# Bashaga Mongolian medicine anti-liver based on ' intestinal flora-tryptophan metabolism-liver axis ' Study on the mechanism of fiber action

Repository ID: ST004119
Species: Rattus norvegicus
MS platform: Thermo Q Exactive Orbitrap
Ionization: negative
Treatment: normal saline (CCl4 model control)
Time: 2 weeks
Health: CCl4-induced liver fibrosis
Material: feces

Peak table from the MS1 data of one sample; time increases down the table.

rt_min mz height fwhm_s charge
3.00 351.0544 2.3e5 8 -
3.00 409.2809 2.3e5 8 -
3.00 483.0965 2.3e5 8 -
3.00 279.0908 2.2e5 19 -
3.00 337.0391 2.1e5 11 -
3.00 349.0962 2.0e5 19 -
3.00 281.0701 1.9e5 8 -
3.00 134.0598 1.9e5 8 -
3.00 335.1170 1.8e5 17 -
3.00 189.1126 1.7e5 13 -
3.00 216.0329 1.7e5 8 -
3.00 239.0556 1.7e5 11 -
3.00 151.0390 1.6e5 30 -
3.00 265.0753 1.6e5 24 -
3.00 513.1071 1.6e5 11 -
3.00 453.0856 1.6e5 6 -
3.00 297.0984 1.6e5 8 -
3.00 461.1849 1.4e5 19 -
3.00 227.0559 1.3e5 32 -
3.00 308.0777 1.3e5 8 -
3.00 325.1846 1.2e5 15 -
3.00 331.0856 1.2e5 11 -
3.00 324.9613 1.2e5 6 -
3.00 243.0872 1.2e5 19 -
3.00 228.0274 1.1e5 8 -
3.00 262.0357 1.0e5 15 -
3.00 194.0452 9.8e4 28 -
3.00 317.0701 5.6e4 21 -
3.00 287.1139 5.4e4 13 -
3.03 350.9683 4.1e5 8 -
3.03 333.1013 3.7e5 11 -
3.03 274.0333 3.6e5 8 -
3.03 303.9766 3.4e5 8 -
3.03 248.0561 3.2e5 8 -
3.03 291.0234 3.0e5 8 -
3.03 201.0762 2.7e5 15 -
3.03 271.0825 2.5e5 11 -
3.03 329.1608 2.5e5 40 -
3.03 537.9640 2.1e5 8 -
3.03 289.9984 2.0e5 8 -
3.03 299.0704 2.0e5 13 -
3.03 330.2035 1.9e5 11 -
3.03 387.1231 1.8e5 13 -
3.03 339.1114 1.7e5 11 -
3.03 295.0856 1.7e5 11 -
3.03 261.0879 1.6e5 6 -
3.03 315.0907 1.5e5 38 -
3.03 288.9685 1.5e5 8 -
3.03 194.9052 1.3e5 23 -
3.03 459.1695 1.3e5 13 -
3.03 263.9813 1.2e5 8 -
3.03 370.8814 1.2e5 11 -
3.03 333.1348 1.2e5 6 -
3.03 304.9630 1.2e5 8 -
3.03 357.2144 1.1e5 8 -
3.03 346.9736 1.1e5 8 -
3.03 445.1901 1.1e5 30 -
3.03 326.9419 1.0e5 8 -
3.03 300.1929 9.9e4 28 -
3.03 425.0910 6.0e4 15 -
3.03 451.2549 5.6e4 15 -
3.07 277.1557 3.6e5 10 -
3.07 255.0873 3.4e5 23 -
3.07 435.2059 2.8e5 15 -
3.07 324.9452 2.5e5 11 -
3.07 365.1271 2.0e5 15 -
3.07 121.0283 1.5e5 28 -
3.07 262.0719 1.5e5 17 -
3.07 256.0700 1.2e5 15 -
3.10 269.1031 2.8e5 13 -
3.10 515.1231 1.7e5 13 -
3.10 295.1299 1.5e5 21 -
3.10 197.1176 1.3e5 15 -
3.10 353.1587 1.1e5 8 -
3.14 467.1015 3.8e5 8 -
3.14 361.1413 3.2e5 8 -
3.14 305.1605 2.3e5 10 -
3.14 321.1465 1.5e5 17 -
3.14 323.1169 1.5e5 23 -
3.14 633.2943 1.4e5 8 -
3.14 233.1390 1.2e5 10 -
3.14 437.1716 1.2e5 8 -
3.14 303.6068 1.1e5 13 -
3.14 459.1308 1.1e5 8 -
3.14 134.8957 5.5e4 34 -
3.17 265.1057 4.1e5 8 -
3.17 295.1215 3.6e5 8 -
3.17 635.2720 3.3e5 11 -
3.17 377.2180 3.3e5 17 -
3.17 323.0804 3.0e5 8 -
3.17 280.1192 2.9e5 8 -
3.17 329.0698 2.8e5 11 -
3.17 264.9446 2.8e5 8 -
3.17 247.1550 2.4e5 11 -
3.17 135.0440 2.3e5 10 -
3.17 355.1761 2.1e5 45 -
3.17 363.1106 1.9e5 23 -
3.17 215.1285 1.5e5 19 -
3.17 291.1815 1.5e5 21 -
3.17 137.0233 1.4e5 25 -
3.17 213.0764 1.2e5 10 -
3.17 337.0962 1.1e5 10 -
3.17 245.1029 1.0e5 10 -
3.17 341.0699 1.0e5 11 -
3.17 535.1456 9.1e4 13 -
3.21 261.1342 3.8e5 25 -
3.21 285.1344 3.6e5 34 -
3.21 253.1079 3.6e5 8 -
3.21 473.3231 3.4e5 6 -
3.21 137.0597 3.3e5 8 -
3.21 631.2409 2.9e5 11 -
3.21 627.4082 2.8e5 6 -
3.21 327.1450 1.7e5 38 -
3.21 299.1137 1.7e5 19 -
3.21 353.1970 1.7e5 6 -
3.21 435.2599 1.6e5 25 -
3.21 461.1483 1.5e5 21 -
3.21 362.1451 1.5e5 8 -
3.21 261.1707 1.2e5 11 -
3.21 196.0609 1.2e5 6 -
3.21 367.0493 1.1e5 17 -
3.21 199.0968 1.1e5 11 -
3.21 211.0606 1.0e5 34 -
3.21 464.2765 1.0e5 13 -
3.21 693.2771 9.7e4 9 -
3.21 384.2114 8.4e4 15 -
3.21 437.1474 7.7e4 23 -
3.21 505.1749 7.1e4 30 -
3.21 421.2444 6.8e4 19 -
3.21 146.9223 6.1e4 10 -
3.24 197.0448 4.1e5 9 -
3.24 254.1033 3.6e5 17 -
3.24 165.0548 3.0e5 13 -
3.24 275.1502 2.8e5 11 -
3.24 424.2188 2.6e5 9 -
3.24 203.1283 2.5e5 28 -
3.24 239.0919 2.5e5 6 -
3.24 331.1762 2.3e5 32 -
3.24 482.2872 2.3e5 13 -
3.24 196.0068 2.2e5 13 -
3.24 591.2822 2.0e5 9 -
3.24 132.0443 2.0e5 11 -
3.24 252.0334 1.8e5 13 -
3.24 181.0134 1.7e5 15 -
3.24 309.1460 1.5e5 9 -
3.24 315.1446 1.5e5 36 -
3.24 419.2286 1.2e5 15 -
3.24 439.1638 1.1e5 15 -
3.24 365.1614 1.1e5 11 -
3.24 313.1295 1.1e5 23 -
3.24 234.0565 1.0e5 17 -
3.24 154.0611 9.2e4 17 -
3.24 225.0401 7.3e4 11 -
3.24 457.1175 6.7e4 19 -
3.28 231.1234 3.5e5 28 -
3.28 181.0862 2.8e5 9 -
3.28 333.1920 2.6e5 15 -
3.28 323.1614 1.4e5 13 -
3.28 411.2033 6.8e4 13 -
3.32 237.0803 4.1e5 15 -
3.32 289.0753 4.0e5 13 -
3.32 313.1658 3.8e5 30 -
3.32 349.1326 3.4e5 13 -
3.32 301.0718 2.8e5 9 -
3.32 423.2965 2.7e5 11 -
3.32 966.6596 2.7e5 9 -
3.32 319.2125 2.7e5 17 -
3.32 211.0971 2.6e5 9 -
3.32 456.2821 2.6e5 11 -
3.32 393.2863 2.6e5 15 -
3.32 401.1251 2.5e5 11 -
3.32 399.0838 2.3e5 9 -
3.32 373.0947 2.0e5 23 -
3.32 375.2027 2.0e5 32 -
3.32 425.2182 2.0e5 30 -
3.32 420.2141 1.9e5 11 -
3.32 440.2862 1.8e5 9 -
3.32 439.2918 1.7e5 15 -
3.32 227.0921 1.6e5 32 -
3.32 431.1358 1.6e5 36 -
3.32 498.2563 1.5e5 9 -
3.32 429.1953 1.4e5 17 -
3.32 543.3174 1.3e5 28 -
3.32 470.2607 1.2e5 17 -
3.32 541.3017 1.2e5 17 -
3.32 244.0699 1.0e5 11 -
3.32 515.3231 1.0e5 23 -
3.35 417.1196 4.0e5 13 -
3.35 579.1509 3.9e5 13 -
3.35 443.0984 3.1e5 9 -
3.35 530.2538 2.9e5 15 -
3.35 407.2652 2.5e5 19 -
3.35 327.0901 2.3e5 21 -
3.35 468.2481 1.5e5 11 -
3.35 712.2802 1.3e5 9 -
3.35 487.1652 1.3e5 17 -
3.35 467.1960 1.2e5 23 -
3.35 463.1640 1.2e5 34 -
3.35 227.0667 1.1e5 19 -
3.39 263.0960 3.5e5 15 -
